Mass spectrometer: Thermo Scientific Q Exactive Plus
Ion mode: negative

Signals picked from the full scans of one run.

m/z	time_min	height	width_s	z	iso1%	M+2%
281.1131	3.90	1.0e5	5	-	-	-
153.0200	3.91	6.2e5	6	1	7	-
112.9861	3.91	5.3e5	42	-	-	-
316.1527	3.91	2.5e5	5	1	13	-
239.9984	3.93	2.9e5	4	1	9	5
302.1371	3.93	3.0e5	5	1	13	-
371.0635	3.93	1.0e5	74	-	-	-
340.1165	3.93	1.0e5	7	-	-	-
334.1060	3.94	6.3e5	4	1	16	2
554.1428	3.94	2.1e5	6	1	21	-
359.1589	3.94	1.4e5	5	1	16	-
189.0777	3.95	1.1e5	6	-	-	-
209.0941	3.96	5.4e5	52	-	-	-
165.0313	3.96	1.2e5	5	-	-	-
344.1841	3.97	3.1e5	5	1	14	-
217.1203	3.99	1.6e5	5	1	8	-
277.0035	3.99	1.2e5	4	-	-	-
530.1316	3.99	1.1e5	3	1	19	-
189.0413	4.00	3.2e5	5	1	9	-
216.0886	4.01	1.5e5	6	1	9	-
206.0467	4.02	6.2e5	5	-	-	-
184.0623	4.02	4.7e5	6	1	8	-
118.0595	4.02	3.8e5	9	-	-	-
357.0772	4.02	3.5e5	10	1	16	4
187.0620	4.02	2.2e5	5	1	11	-
188.9872	4.03	4.3e5	6	1	6	5
112.9860	4.05	5.5e5	17	-	-	-
389.0741	4.06	1.1e6	4	1	18	4
244.1313	4.06	3.4e5	4	1	10	-
286.1785	4.06	1.9e5	4	1	14	-
561.2546	4.06	1.4e5	4	1	26	-
301.1530	4.08	1.0e5	5	1	11	-
253.1205	4.08	6.0e5	5	1	12	-
345.1792	4.08	1.1e5	9	1	14	-
203.0570	4.09	1.0e5	5	-	-	-
288.1577	4.10	2.4e5	5	1	16	-
333.0775	4.11	2.0e5	3	1	13	-
117.0585	4.12	4.8e5	2	-	-	-
318.1107	4.12	1.7e5	4	1	15	-
193.0548	4.12	1.3e5	4	-	-	-
274.1420	4.14	2.1e5	4	1	11	-
257.1018	4.14	1.2e5	4	1	12	-
185.0439	4.15	1.9e5	6	1	7	-
216.9814	4.15	1.6e5	6	-	-	-
358.1998	4.19	5.0e5	4	1	16	-
252.0889	4.19	1.3e5	4	1	15	-
145.0512	4.20	3.6e5	5	1	8	-
246.9928	4.20	3.3e5	4	1	7	4
242.0139	4.20	1.6e5	7	1	9	-
258.1470	4.21	1.4e5	4	1	12	-
315.1687	4.21	1.4e5	6	1	13	-
343.2000	4.23	2.1e5	4	1	17	-
350.1371	4.23	1.6e5	4	1	15	-
176.0394	4.25	3.2e5	5	1	7	4
302.1369	4.25	1.1e5	8	1	12	-
397.0506	4.26	1.1e5	4	1	13	-
300.1940	4.27	2.4e5	4	1	14	-
334.0549	4.27	1.1e5	4	1	11	-
330.2047	4.28	3.4e5	5	1	16	-
359.0634	4.29	9.1e5	4	1	16	3
329.1842	4.29	1.9e5	6	1	19	-
357.2157	4.29	1.0e5	4	1	15	-
161.0825	4.30	9.9e5	8	-	-	-
251.1048	4.31	1.0e6	4	1	12	-
322.1420	4.31	1.1e5	4	1	17	-
272.1628	4.32	2.8e5	4	1	12	-
302.1733	4.34	5.2e5	4	1	14	-
365.1691	4.34	1.5e5	4	-	-	-
112.9860	4.34	5.5e5	5	-	-	-
373.1743	4.34	3.8e5	4	1	16	-
300.0560	4.34	1.6e5	3	-	-	-
316.1526	4.35	4.8e5	7	1	13	-
316.1889	4.35	2.1e5	4	1	18	-
379.1847	4.35	1.0e5	3	1	16	20
274.0403	4.37	2.9e5	4	1	9	-
545.1313	4.37	2.5e5	3	1	21	-
211.0621	4.37	1.8e5	5	1	13	-
278.1157	4.38	9.8e5	4	1	13	-
207.0341	4.38	1.8e5	4	1	9	-
341.1115	4.38	1.3e5	4	-	-	-
321.0661	4.39	2.3e5	4	1	12	-
300.1939	4.41	2.4e5	4	1	17	-
459.3205	4.41	1.5e5	4	1	26	-
363.1899	4.41	1.4e5	4	1	21	-
254.0680	4.41	1.9e5	3	1	13	-
292.1525	4.41	1.7e5	6	-	-	-
253.1204	4.41	1.2e5	3	-	-	-
472.1603	4.41	1.2e5	3	-	-	-
297.1442	4.41	1.1e5	6	-	-	-
344.1838	4.42	3.2e5	3	1	14	-
123.0455	4.44	3.0e5	4	1	8	-
302.1368	4.44	1.5e5	5	-	-	-
371.2312	4.44	1.2e5	4	-	-	-
374.1582	4.44	1.1e5	12	1	21	-
387.1899	4.45	1.3e5	6	1	16	-
292.1314	4.46	7.1e5	4	1	14	-
389.1228	4.46	5.7e5	4	1	17	3
343.1171	4.46	4.9e5	4	1	14	-
246.0087	4.46	2.5e5	4	-	-	-
315.0667	4.46	2.0e5	4	1	12	-
406.1131	4.46	1.2e5	4	-	-	-
403.1849	4.46	3.3e5	4	1	17	-
227.1047	4.46	2.2e5	4	1	9	-
233.1039	4.46	1.8e5	4	-	-	-
259.1309	4.48	4.6e5	4	-	-	-
332.1265	4.48	4.0e5	4	1	18	-
189.0776	4.48	3.0e5	4	1	9	-
336.1577	4.48	1.2e5	8	1	16	-
322.1420	4.48	1.1e5	5	1	15	-
286.1784	4.48	3.4e5	4	1	12	-
284.1262	4.48	1.9e5	7	1	10	-
204.0310	4.50	1.3e5	3	-	-	-
446.2270	4.50	1.2e5	4	1	19	-
484.2431	4.50	1.2e5	5	1	26	-
183.0305	4.51	1.1e6	4	1	9	-
346.1632	4.51	4.0e5	6	1	15	-
520.2214	4.51	3.9e5	3	1	23	-
328.1890	4.51	2.7e5	5	1	18	-
304.1347	4.51	1.4e5	4	1	13	-
349.0141	4.51	1.2e5	10	-	-	-
303.0191	4.52	2.6e5	17	1	12	-
271.0711	4.52	3.1e5	7	-	-	-
249.0890	4.52	2.8e5	4	1	14	-
429.1553	4.52	2.5e5	3	1	30	-
116.0509	4.52	2.4e5	4	-	-	-
433.1153	4.52	2.3e5	18	1	28	-
369.0298	4.52	1.8e5	20	1	19	-
474.1744	4.52	1.5e5	3	1	19	-
369.0473	4.52	1.5e5	3	1	19	-
204.0810	4.52	1.4e5	4	-	-	-
431.2310	4.52	1.4e5	4	1	26	-
665.1836	4.52	1.1e5	3	1	37	-
238.0730	4.52	1.1e5	4	-	-	-
330.2044	4.53	2.3e5	5	1	21	-
323.1358	4.53	2.3e5	3	1	12	-
560.2953	4.53	1.7e5	3	1	24	-
99.0454	4.53	1.5e5	5	-	-	-
210.0414	4.53	1.2e5	3	-	-	-
393.2003	4.53	1.0e5	4	-	-	-
330.1681	4.55	1.1e6	4	1	13	-
358.1996	4.55	1.9e5	5	1	15	-
272.1625	4.55	1.6e5	4	-	-	-
341.1841	4.55	1.5e5	5	1	18	-
135.0456	4.56	2.2e5	4	1	9	-
363.1099	4.56	1.2e5	3	-	-	-
243.0454	4.56	1.1e5	4	-	-	-
163.0406	4.56	2.0e5	4	1	11	-
409.1992	4.56	1.3e5	4	-	-	-
205.0724	4.58	1.4e5	6	1	10	-
417.2005	4.58	1.1e5	10	1	23	-
235.1096	4.59	1.1e6	4	1	14	-
293.1517	4.59	2.1e5	5	1	16	-
576.1951	4.60	3.4e5	4	1	25	6
285.0626	4.60	1.2e5	3	-	-	-
265.1203	4.61	7.0e5	4	1	15	-
261.1288	4.61	3.5e5	4	1	11	-
288.1575	4.61	2.7e5	4	1	14	-
232.0737	4.61	1.7e5	4	1	12	-
429.2003	4.61	1.7e5	4	-	-	-
302.1732	4.61	1.2e5	4	-	-	-
314.1733	4.61	1.1e5	5	-	-	-
389.0739	4.63	1.2e6	4	1	16	3
265.0940	4.63	2.6e5	3	1	10	-
332.1840	4.65	2.1e5	4	1	16	-
279.0997	4.67	5.3e5	4	1	15	-
357.0845	4.67	2.5e5	4	1	16	-
372.2153	4.67	1.7e5	4	1	16	-
350.1372	4.67	1.0e5	4	1	17	-
253.0841	4.68	4.5e5	3	1	10	17
394.1633	4.68	1.4e5	3	1	15	-
324.0242	4.69	1.5e5	3	-	-	-
158.0828	4.69	1.1e6	4	1	7	-
298.0402	4.69	1.7e5	3	1	13	-
298.1783	4.69	1.4e5	5	1	14	-
116.0720	4.69	1.4e5	21	-	-	-
278.1156	4.69	1.2e5	4	-	-	-
259.1308	4.71	9.9e5	3	1	11	-
260.1050	4.73	4.0e5	4	1	14	-
315.0667	4.74	2.4e5	3	1	11	-
328.1889	4.74	1.4e5	4	1	16	-
312.1940	4.74	1.0e5	5	1	15	-
190.0550	4.76	9.3e5	4	1	7	4
232.0834	4.76	5.4e5	4	1	11	-
222.0780	4.76	4.0e5	4	1	11	-
199.0619	4.76	2.0e5	4	1	9	-
451.1400	4.76	1.2e5	5	1	19	-
373.1740	4.77	1.3e6	3	1	17	2
436.1698	4.77	5.5e5	3	1	17	3
360.1789	4.77	1.9e5	3	1	18	-
144.0460	4.78	1.2e5	5	-	-	-
247.1097	4.78	1.1e5	3	1	14	-
188.0360	4.79	2.4e5	5	1	11	-
342.1681	4.79	1.5e5	3	1	18	-
313.0577	4.79	6.4e5	5	1	16	-
361.0975	4.80	4.7e5	23	1	17	3
450.1468	4.80	1.3e5	4	-	-	-
293.1516	4.81	3.8e5	4	1	17	-
292.1525	4.81	1.4e5	3	-	-	-
316.1887	4.81	1.1e5	3	1	15	-
325.0688	4.82	2.2e5	4	1	14	-
